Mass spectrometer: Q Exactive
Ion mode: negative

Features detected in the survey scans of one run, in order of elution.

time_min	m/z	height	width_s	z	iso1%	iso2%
10.40	637.052	4.6e4	12	-	-	-
10.40	275.102	4.4e4	6	-	-	-
10.40	156.067	4.4e4	15	-	-	-
10.40	83.025	4.1e4	21	-	-	-
10.42	341.074	3.9e5	29	1	13	-
10.42	423.040	2.5e5	21	-	-	-
10.42	441.051	1.8e5	15	1	18	-
10.43	147.037	1.3e5	12	-	-	-
10.43	294.994	1.0e5	18	-	-	-
10.43	135.945	9.9e4	45	-	-	-
10.43	191.008	9.8e4	11	-	-	-
10.43	426.071	8.3e4	31	-	-	-
10.43	144.031	6.3e4	35	-	-	-
10.43	185.119	5.6e4	9	-	-	-
10.43	213.002	5.2e4	19	-	-	-
10.43	251.018	5.2e4	14	-	-	-
10.43	171.042	4.2e4	9	-	-	-
10.43	372.972	4.1e4	24	-	-	-
10.45	584.125	5.1e4	22	1	38	-
10.45	281.028	9.6e4	12	-	-	-
10.45	419.563	8.6e4	20	-	-	-
10.45	190.952	8.3e4	9	-	-	-
10.45	371.048	6.9e4	21	-	-	-
10.45	288.976	6.2e4	5	-	-	-
10.45	228.052	5.2e4	5	-	-	-
10.45	231.028	4.8e4	12	-	-	-
10.47	441.070	3.7e5	55	1	21	-
10.48	406.032	2.3e5	31	-	-	-
10.48	231.051	1.4e5	13	-	-	-
10.48	125.036	4.4e4	26	-	-	-
10.50	205.160	4.5e4	17	-	-	-
10.52	507.080	5.7e4	12	-	-	-
10.53	421.025	1.2e5	14	-	-	-
10.53	399.043	9.0e4	11	-	-	-
10.53	313.005	6.6e4	24	-	-	-
10.53	140.036	6.2e4	24	-	-	-
10.53	455.086	5.9e4	15	-	-	-
10.53	417.053	5.6e4	14	-	-	-
10.53	244.986	4.2e4	11	-	-	-
10.55	439.035	4.2e4	15	-	-	-
10.55	318.047	8.4e4	3	-	-	-
10.55	112.041	5.2e4	23	-	-	-
10.55	157.015	4.7e4	27	-	-	-
10.55	415.037	4.3e4	9	-	-	-
10.58	174.963	1.4e5	6	-	-	-
10.58	437.020	7.5e4	14	-	-	-
10.58	109.041	5.5e4	11	-	-	-
10.60	393.038	4.1e4	24	-	-	-
10.60	127.004	4.6e5	5	-	-	-
10.60	143.072	8.1e4	38	-	-	-
10.60	126.020	5.1e4	29	-	-	-
10.63	229.012	9.9e4	17	-	-	-
10.63	193.036	7.1e4	35	-	-	-
10.63	201.052	5.1e4	14	-	-	-
10.65	380.048	9.4e4	23	-	-	-
10.65	185.010	3.9e5	41	-	-	-
10.65	398.059	7.5e4	35	-	-	-
10.65	235.046	6.7e4	11	-	-	-
10.65	291.036	5.0e4	8	-	-	-
10.65	866.131	4.6e4	11	-	-	-
10.67	349.042	7.2e4	13	-	-	-
10.68	359.044	5.8e5	9	1	14	-
10.68	319.049	4.9e5	10	1	10	-
10.68	261.110	2.2e5	11	1	16	-
10.68	358.048	1.6e5	9	-	-	-
10.68	318.053	1.1e5	3	-	-	-
10.68	311.063	9.5e4	8	-	-	-
10.68	373.040	9.0e4	14	-	-	-
10.68	159.030	7.4e4	20	-	-	-
10.68	265.021	7.2e4	11	-	-	-
10.68	172.958	6.6e4	21	-	-	-
10.68	390.049	6.5e4	12	-	-	-
10.68	279.054	5.5e4	6	-	-	-
10.68	245.030	5.2e4	18	-	-	-
10.68	317.016	4.8e4	18	-	-	-
10.68	325.079	4.3e4	5	-	-	-
10.68	332.063	4.3e4	5	-	-	-
10.70	127.004	4.8e5	6	-	-	-
10.70	71.014	4.1e5	6	-	-	-
10.70	323.063	3.3e5	24	-	-	-
10.70	175.018	3.0e5	18	-	-	-
10.70	103.004	2.8e5	24	-	-	-
10.70	212.021	1.7e5	17	-	-	-
10.70	337.042	1.6e5	14	-	-	-
10.70	185.021	1.5e5	14	-	-	-
10.70	118.999	1.4e5	38	-	-	-
10.70	172.026	1.2e5	15	-	-	-
10.70	179.048	1.1e5	8	-	-	-
10.70	100.041	9.4e4	66	-	-	-
10.70	355.053	8.7e4	10	-	-	-
10.70	221.061	8.3e4	12	-	-	-
10.70	241.031	5.0e4	9	-	-	-
10.70	160.026	4.9e4	35	-	-	-
10.70	178.992	4.6e4	6	-	-	-
10.70	411.060	4.5e4	13	-	-	-
10.70	239.141	4.5e4	12	-	-	-
10.70	246.074	4.3e4	12	-	-	-
10.70	205.053	4.3e4	9	-	-	-
10.70	372.039	4.2e4	11	-	-	-
10.73	201.038	2.5e5	15	-	-	-
10.73	359.121	2.0e5	9	1	16	-
10.73	166.055	2.0e5	84	-	-	-
10.73	363.075	1.9e5	10	1	15	-
10.73	125.025	1.7e5	18	-	-	-
10.73	141.020	1.1e5	23	-	-	-
10.73	394.068	6.9e4	15	-	-	-
10.73	362.079	6.6e4	7	-	-	-
10.73	382.551	4.9e4	14	-	-	-
10.73	90.028	4.4e4	20	-	-	-
10.75	239.078	2.5e5	14	1	8	-
10.75	259.023	1.8e5	16	-	-	-
10.75	367.106	8.7e4	9	1	12	-
10.75	379.069	2.4e5	23	-	-	-
10.75	174.965	1.2e5	15	-	-	-
10.75	215.033	1.0e5	15	-	-	-
10.75	143.035	9.0e4	26	-	-	-
10.75	293.052	8.2e4	14	-	-	-
10.75	277.033	7.1e4	3	-	-	-
10.75	188.021	6.7e4	36	-	-	-
10.75	236.042	6.7e4	11	-	-	-
10.75	263.040	6.1e4	11	-	-	-
10.75	127.040	4.9e4	33	-	-	-
10.75	225.062	4.8e4	6	-	-	-
10.77	395.065	3.5e5	15	1	17	6
10.78	299.016	1.2e5	11	-	-	-
10.78	283.030	1.2e5	14	-	-	-
10.78	397.081	1.2e5	13	-	-	-
10.78	334.060	1.1e5	15	-	-	-
10.78	153.020	1.1e5	30	-	-	-
10.78	178.994	7.8e4	9	-	-	-
10.78	112.004	7.2e4	18	-	-	-
10.78	152.036	6.1e4	47	-	-	-
10.78	162.013	5.1e4	17	-	-	-
10.78	204.015	4.8e4	14	-	-	-
10.78	146.025	4.1e4	14	-	-	-
10.80	365.054	5.4e5	9	-	-	-
10.80	382.064	2.6e5	9	-	-	-
10.80	360.027	5.8e5	13	-	-	-
10.80	133.008	2.0e5	9	-	-	-
10.80	353.037	1.9e5	12	1	10	-
10.80	320.068	1.8e5	8	-	-	-
10.80	364.058	1.7e5	6	-	-	-
10.80	174.005	1.3e5	11	-	-	-
10.80	363.028	6.2e4	9	-	-	-
10.80	463.074	5.4e4	12	-	-	-
10.80	224.979	5.0e4	3	-	-	-
10.80	331.031	4.7e4	14	-	-	-
10.80	235.992	4.5e4	11	-	-	-
10.80	502.951	4.1e4	15	-	-	-
10.83	175.088	1.2e5	20	-	-	-
10.83	480.983	1.0e5	18	-	-	-
10.83	366.058	7.2e4	8	-	-	-
10.83	159.067	5.4e4	38	-	-	-
10.83	222.062	5.0e4	5	-	-	-
10.83	383.067	5.0e4	9	1	38	-
10.83	133.005	5.0e4	14	-	-	-
10.83	176.936	4.1e4	20	-	-	-
10.83	273.002	4.1e4	8	-	-	-
10.85	236.988	1.6e5	12	-	-	-
10.86	71.014	5.7e5	15	-	-	-
10.86	277.038	5.1e5	7	-	-	-
10.86	395.029	4.9e5	14	1	15	-
10.86	127.004	4.9e5	52	-	-	-
10.86	321.028	4.5e5	11	1	8	-
10.86	308.993	3.2e5	6	-	-	-
10.86	133.055	3.1e5	8	-	-	-
10.86	206.031	3.0e5	15	-	-	-
10.86	154.999	2.4e5	11	-	-	-
10.86	362.006	2.1e5	10	-	-	-
10.86	332.032	2.0e5	9	-	-	-
10.86	376.022	1.7e5	12	-	-	-
10.86	394.032	1.6e5	11	-	-	-
10.86	276.041	1.5e5	7	-	-	-
10.86	188.982	1.3e5	51	-	-	-
10.86	198.986	1.3e5	14	-	-	-
10.86	348.039	1.2e5	9	-	-	-
10.86	201.005	1.2e5	17	-	-	-
10.86	310.050	1.1e5	12	1	33	-
10.86	115.040	1.0e5	79	-	-	-
10.86	320.031	9.6e4	11	-	-	-
10.86	315.017	9.3e4	7	-	-	-
10.86	392.028	9.2e4	5	-	-	-
10.86	405.049	9.0e4	24	-	-	-
10.86	247.027	8.5e4	9	-	-	-
10.86	101.061	8.4e4	21	-	-	-
10.86	294.984	7.9e4	17	-	-	-
10.86	174.948	7.4e4	11	-	-	-
10.86	374.018	7.2e4	12	-	-	-
10.86	142.015	7.1e4	23	-	-	-
10.86	407.009	6.4e4	12	-	-	-
10.86	350.054	5.8e4	11	-	-	-
10.86	324.066	5.7e4	21	-	-	-
10.86	359.008	5.3e4	9	-	-	-
10.86	180.990	5.1e4	12	-	-	-
10.86	296.964	5.1e4	9	-	-	-
10.86	249.026	4.9e4	5	-	-	-
10.86	216.929	4.8e4	8	-	-	-
10.86	444.974	4.7e4	8	-	-	-
10.86	366.999	4.5e4	5	-	-	-
10.86	553.085	4.5e4	18	-	-	-
